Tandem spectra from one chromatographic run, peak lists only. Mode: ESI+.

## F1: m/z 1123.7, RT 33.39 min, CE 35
vs (50-100%): 1065.6, 1066.6
s (15-50%): 1067.6, 1105.7, 1106.7
m (4-15%): 994.6, 1107.7
w (0-4%): 995.6, 1037.6, 1095.7

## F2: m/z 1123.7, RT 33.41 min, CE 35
vs (50-100%): 1065.6, 1066.6
s (15-50%): 1067.7, 1105.6
m (4-15%): 994.6, 995.7, 1106.6, 1107.7
w (0-4%): 1037.6, 1095.6

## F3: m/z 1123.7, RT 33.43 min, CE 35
vs (50-100%): 1065.6, 1066.6
s (15-50%): 1067.7, 1105.7, 1106.7
m (4-15%): 994.5, 995.6, 1037.7, 1107.8
w (0-4%): 1095.6

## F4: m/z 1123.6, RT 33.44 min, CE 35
vs (50-100%): 1065.7, 1066.6
s (15-50%): 1067.7, 1105.7, 1106.7
m (4-15%): 994.6, 1107.7
w (0-4%): 995.7, 1037.7, 1095.8

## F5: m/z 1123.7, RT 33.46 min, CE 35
vs (50-100%): 1065.6, 1066.6
s (15-50%): 1067.7, 1105.7, 1106.6
m (4-15%): 994.6, 995.7, 1107.7
w (0-4%): 1037.7, 1095.7

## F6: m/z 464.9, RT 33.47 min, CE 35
vs (50-100%): 303.1

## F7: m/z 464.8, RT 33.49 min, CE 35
vs (50-100%): 303.1

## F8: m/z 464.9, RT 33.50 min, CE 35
vs (50-100%): 303.1
w (0-4%): 304.1

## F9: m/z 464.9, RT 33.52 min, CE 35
vs (50-100%): 303.1

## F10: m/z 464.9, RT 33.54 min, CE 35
vs (50-100%): 303.1

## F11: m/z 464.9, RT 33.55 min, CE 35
vs (50-100%): 303.1

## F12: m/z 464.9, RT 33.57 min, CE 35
vs (50-100%): 303.1

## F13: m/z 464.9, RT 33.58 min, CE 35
vs (50-100%): 303.1
w (0-4%): 304.2

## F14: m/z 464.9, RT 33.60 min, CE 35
vs (50-100%): 303.1

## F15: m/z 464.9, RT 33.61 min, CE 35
vs (50-100%): 303.1
m (4-15%): 304.2

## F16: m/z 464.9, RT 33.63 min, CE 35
vs (50-100%): 303.1

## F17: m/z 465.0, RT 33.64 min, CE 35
vs (50-100%): 303.1
m (4-15%): 304.1

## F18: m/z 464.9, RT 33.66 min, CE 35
vs (50-100%): 303.1

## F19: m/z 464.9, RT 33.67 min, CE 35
vs (50-100%): 303.1
w (0-4%): 304.1

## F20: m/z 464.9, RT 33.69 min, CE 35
vs (50-100%): 303.1

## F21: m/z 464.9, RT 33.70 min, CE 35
vs (50-100%): 303.1

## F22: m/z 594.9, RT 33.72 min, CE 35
vs (50-100%): 433.0
s (15-50%): 287.1

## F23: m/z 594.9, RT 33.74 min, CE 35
vs (50-100%): 433.0
s (15-50%): 287.1

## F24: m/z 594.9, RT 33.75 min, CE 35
vs (50-100%): 433.0
s (15-50%): 287.2
w (0-4%): 449.1

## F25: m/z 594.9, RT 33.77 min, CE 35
vs (50-100%): 433.1
s (15-50%): 287.1

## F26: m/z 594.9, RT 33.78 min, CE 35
vs (50-100%): 433.0
s (15-50%): 287.1

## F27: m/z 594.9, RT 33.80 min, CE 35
vs (50-100%): 433.0
s (15-50%): 287.1

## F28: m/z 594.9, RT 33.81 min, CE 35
vs (50-100%): 433.0
s (15-50%): 287.1
w (0-4%): 434.0

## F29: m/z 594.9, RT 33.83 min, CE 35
vs (50-100%): 433.0
s (15-50%): 287.1

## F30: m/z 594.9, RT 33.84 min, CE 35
vs (50-100%): 433.1
s (15-50%): 287.2
w (0-4%): 434.1

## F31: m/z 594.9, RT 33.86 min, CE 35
vs (50-100%): 433.0
s (15-50%): 287.1
w (0-4%): 449.0

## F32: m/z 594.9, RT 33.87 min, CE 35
vs (50-100%): 433.0
s (15-50%): 287.1
w (0-4%): 449.0

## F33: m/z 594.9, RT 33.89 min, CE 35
vs (50-100%): 433.0
s (15-50%): 287.1

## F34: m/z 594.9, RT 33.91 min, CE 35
vs (50-100%): 433.0
s (15-50%): 287.1

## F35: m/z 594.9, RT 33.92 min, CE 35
vs (50-100%): 433.0
s (15-50%): 287.1

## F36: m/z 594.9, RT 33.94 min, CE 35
vs (50-100%): 433.0
s (15-50%): 287.1
w (0-4%): 433.9, 449.2

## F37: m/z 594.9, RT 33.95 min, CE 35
vs (50-100%): 433.0
s (15-50%): 287.1

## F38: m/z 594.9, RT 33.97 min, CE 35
vs (50-100%): 433.0
s (15-50%): 287.1

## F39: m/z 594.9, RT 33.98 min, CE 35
vs (50-100%): 433.0
s (15-50%): 287.1
w (0-4%): 449.0

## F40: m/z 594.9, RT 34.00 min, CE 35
vs (50-100%): 433.0
s (15-50%): 287.2
w (0-4%): 449.1

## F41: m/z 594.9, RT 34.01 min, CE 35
vs (50-100%): 433.0
s (15-50%): 287.1
w (0-4%): 449.2

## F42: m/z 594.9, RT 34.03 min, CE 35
vs (50-100%): 433.0
s (15-50%): 287.1
w (0-4%): 449.1

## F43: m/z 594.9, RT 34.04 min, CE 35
vs (50-100%): 433.0
s (15-50%): 287.1
w (0-4%): 449.0

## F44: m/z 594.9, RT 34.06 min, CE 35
vs (50-100%): 433.0
s (15-50%): 287.1
w (0-4%): 449.1

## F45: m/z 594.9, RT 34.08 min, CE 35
vs (50-100%): 433.0
s (15-50%): 287.2
w (0-4%): 449.0

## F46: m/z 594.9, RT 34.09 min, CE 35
vs (50-100%): 433.0
s (15-50%): 287.1
m (4-15%): 449.0

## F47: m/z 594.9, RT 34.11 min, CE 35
vs (50-100%): 433.0
s (15-50%): 287.2, 449.0

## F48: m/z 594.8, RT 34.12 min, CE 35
vs (50-100%): 433.0, 449.1
s (15-50%): 287.1
w (0-4%): 303.2

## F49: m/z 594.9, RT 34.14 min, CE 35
vs (50-100%): 433.0, 449.0
s (15-50%): 287.2
m (4-15%): 303.2

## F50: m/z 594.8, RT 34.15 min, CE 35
vs (50-100%): 449.1
s (15-50%): 433.1
m (4-15%): 287.2, 303.1

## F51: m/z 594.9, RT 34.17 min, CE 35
vs (50-100%): 449.0
m (4-15%): 303.1, 433.0
w (0-4%): 287.2

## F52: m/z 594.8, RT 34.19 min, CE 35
vs (50-100%): 449.0
m (4-15%): 303.1, 433.1
w (0-4%): 287.2

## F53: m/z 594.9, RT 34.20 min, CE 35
vs (50-100%): 449.0
m (4-15%): 303.1, 433.1

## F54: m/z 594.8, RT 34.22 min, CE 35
vs (50-100%): 449.0
m (4-15%): 303.1, 433.0

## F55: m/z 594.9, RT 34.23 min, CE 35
vs (50-100%): 449.0
m (4-15%): 303.2
w (0-4%): 433.1

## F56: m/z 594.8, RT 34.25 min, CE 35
vs (50-100%): 449.0
m (4-15%): 303.2
w (0-4%): 433.0

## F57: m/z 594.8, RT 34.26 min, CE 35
vs (50-100%): 449.0
m (4-15%): 303.1

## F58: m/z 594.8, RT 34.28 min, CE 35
vs (50-100%): 449.0
m (4-15%): 303.2

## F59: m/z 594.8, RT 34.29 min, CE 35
vs (50-100%): 449.0
m (4-15%): 303.1
w (0-4%): 433.1

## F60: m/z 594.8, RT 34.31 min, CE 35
vs (50-100%): 449.0
m (4-15%): 303.2

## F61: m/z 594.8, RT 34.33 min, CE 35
vs (50-100%): 449.0
m (4-15%): 303.2
w (0-4%): 433.0

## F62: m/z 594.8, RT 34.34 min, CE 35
vs (50-100%): 449.0
m (4-15%): 303.2
w (0-4%): 433.2

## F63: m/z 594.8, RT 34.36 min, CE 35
vs (50-100%): 449.0
m (4-15%): 303.2
w (0-4%): 433.0

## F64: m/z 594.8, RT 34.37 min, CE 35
vs (50-100%): 449.0
m (4-15%): 303.2
w (0-4%): 433.1

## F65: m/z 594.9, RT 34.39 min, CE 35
vs (50-100%): 449.0
m (4-15%): 303.2
w (0-4%): 433.1

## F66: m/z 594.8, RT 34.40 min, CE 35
vs (50-100%): 449.0
m (4-15%): 303.1
w (0-4%): 433.2

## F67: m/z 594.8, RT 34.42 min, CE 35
vs (50-100%): 449.0
m (4-15%): 303.2, 433.1
w (0-4%): 287.1

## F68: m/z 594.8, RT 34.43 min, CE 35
vs (50-100%): 449.0
m (4-15%): 303.1, 433.2
w (0-4%): 287.3

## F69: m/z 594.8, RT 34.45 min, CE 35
vs (50-100%): 449.0
m (4-15%): 303.1, 433.0
w (0-4%): 287.2

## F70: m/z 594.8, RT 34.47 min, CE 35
vs (50-100%): 449.0
m (4-15%): 287.2, 303.2, 433.0

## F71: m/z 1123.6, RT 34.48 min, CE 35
vs (50-100%): 1065.6, 1066.6
s (15-50%): 1067.6, 1105.7, 1106.6
m (4-15%): 994.6, 995.5, 1095.6, 1107.7
w (0-4%): 1037.6

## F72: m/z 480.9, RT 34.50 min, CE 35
vs (50-100%): 319.1

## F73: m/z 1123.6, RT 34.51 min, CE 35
vs (50-100%): 1065.6, 1066.6
s (15-50%): 1067.6, 1105.6, 1106.7
m (4-15%): 994.6, 995.6, 1107.7
w (0-4%): 1037.7, 1095.6

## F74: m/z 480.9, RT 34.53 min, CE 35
vs (50-100%): 319.1

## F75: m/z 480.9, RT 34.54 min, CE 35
vs (50-100%): 319.1

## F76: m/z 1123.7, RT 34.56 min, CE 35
vs (50-100%): 1065.7, 1066.7
s (15-50%): 1067.8, 1105.7, 1106.7
m (4-15%): 994.5, 1095.7, 1107.8
w (0-4%): 1037.7, 1096.7

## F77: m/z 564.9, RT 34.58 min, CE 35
vs (50-100%): 433.0
m (4-15%): 287.1, 419.0
w (0-4%): 434.0

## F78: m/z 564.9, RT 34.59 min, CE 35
vs (50-100%): 433.1
m (4-15%): 287.1, 419.1, 434.2

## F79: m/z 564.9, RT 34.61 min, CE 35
vs (50-100%): 433.0
m (4-15%): 287.2, 419.0, 434.1

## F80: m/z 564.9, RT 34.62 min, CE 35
vs (50-100%): 433.0
m (4-15%): 287.1, 419.1
w (0-4%): 434.0

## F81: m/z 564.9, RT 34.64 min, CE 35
vs (50-100%): 433.0
m (4-15%): 287.1, 419.2
w (0-4%): 434.1

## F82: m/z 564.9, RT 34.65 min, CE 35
vs (50-100%): 433.0
m (4-15%): 287.1, 419.0
w (0-4%): 434.0

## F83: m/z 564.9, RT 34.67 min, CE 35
vs (50-100%): 433.0
m (4-15%): 287.1, 419.0
w (0-4%): 434.0

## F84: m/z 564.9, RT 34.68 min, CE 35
vs (50-100%): 433.0
m (4-15%): 287.1, 419.1, 434.1

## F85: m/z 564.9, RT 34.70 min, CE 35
vs (50-100%): 433.0
m (4-15%): 287.1, 419.0
w (0-4%): 434.0

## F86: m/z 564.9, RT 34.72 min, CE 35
vs (50-100%): 433.0
m (4-15%): 287.1, 419.0
w (0-4%): 434.0

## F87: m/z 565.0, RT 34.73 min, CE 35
vs (50-100%): 433.0
m (4-15%): 287.1, 419.2
w (0-4%): 434.1

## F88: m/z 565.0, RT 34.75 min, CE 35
vs (50-100%): 433.0
m (4-15%): 287.1, 419.1, 434.1

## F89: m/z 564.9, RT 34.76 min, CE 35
vs (50-100%): 433.0
m (4-15%): 287.2, 419.0

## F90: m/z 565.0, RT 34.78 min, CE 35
vs (50-100%): 433.0
m (4-15%): 287.2, 419.1, 434.1

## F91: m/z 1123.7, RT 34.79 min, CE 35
vs (50-100%): 1065.7, 1066.6
s (15-50%): 1067.6, 1105.7
m (4-15%): 994.6, 995.7, 1037.6, 1106.7, 1107.7
w (0-4%): 1095.6

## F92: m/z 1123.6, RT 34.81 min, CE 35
vs (50-100%): 1065.6, 1066.7
s (15-50%): 1067.7, 1105.7, 1106.7
m (4-15%): 994.6, 1107.6
w (0-4%): 995.7, 1037.7, 1095.6

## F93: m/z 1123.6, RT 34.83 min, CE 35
vs (50-100%): 1065.6, 1066.6
s (15-50%): 1067.7, 1105.6, 1106.7
m (4-15%): 994.6, 995.6, 1107.9
w (0-4%): 1037.6, 1095.6

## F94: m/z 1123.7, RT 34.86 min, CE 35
vs (50-100%): 1065.6, 1066.6
s (15-50%): 1067.6, 1105.6, 1106.7
m (4-15%): 994.6, 995.5, 1095.6
w (0-4%): 1037.7, 1107.8

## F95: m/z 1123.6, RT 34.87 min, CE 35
vs (50-100%): 1065.6, 1066.6
s (15-50%): 1067.6, 1105.7
m (4-15%): 994.6, 995.6, 1037.7, 1106.7, 1107.7
w (0-4%): 1095.6

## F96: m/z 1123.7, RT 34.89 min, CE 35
vs (50-100%): 1065.7, 1066.6
s (15-50%): 1067.7, 1105.7
m (4-15%): 994.6, 995.6, 1037.7, 1106.7, 1107.7
w (0-4%): 1095.6

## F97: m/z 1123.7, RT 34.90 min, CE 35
vs (50-100%): 1065.6, 1066.6
s (15-50%): 1067.7, 1105.6, 1106.7
m (4-15%): 994.6, 995.5, 1037.6, 1107.7
w (0-4%): 1095.6

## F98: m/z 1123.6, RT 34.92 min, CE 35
vs (50-100%): 1065.6, 1066.7
s (15-50%): 1067.7, 1105.6
m (4-15%): 994.6, 1106.7, 1107.6
w (0-4%): 995.6, 1037.6, 1095.6

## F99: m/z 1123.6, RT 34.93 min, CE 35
vs (50-100%): 1065.7, 1066.6
s (15-50%): 1067.6, 1105.7, 1106.7
m (4-15%): 994.5, 995.6, 1107.7
w (0-4%): 1037.7, 1038.6

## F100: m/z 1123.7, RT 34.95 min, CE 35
vs (50-100%): 1065.7, 1066.6
s (15-50%): 1067.7, 1105.7
m (4-15%): 994.6, 995.5, 1106.7, 1107.7
w (0-4%): 1037.6, 1095.7

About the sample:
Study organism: Lotus japonicus
Instrument: LTQ-FT (Thermo Fisher Scientific)
Run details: ecotype: B-129; tissue: flower; organism: Lotus japonicus
Dataset: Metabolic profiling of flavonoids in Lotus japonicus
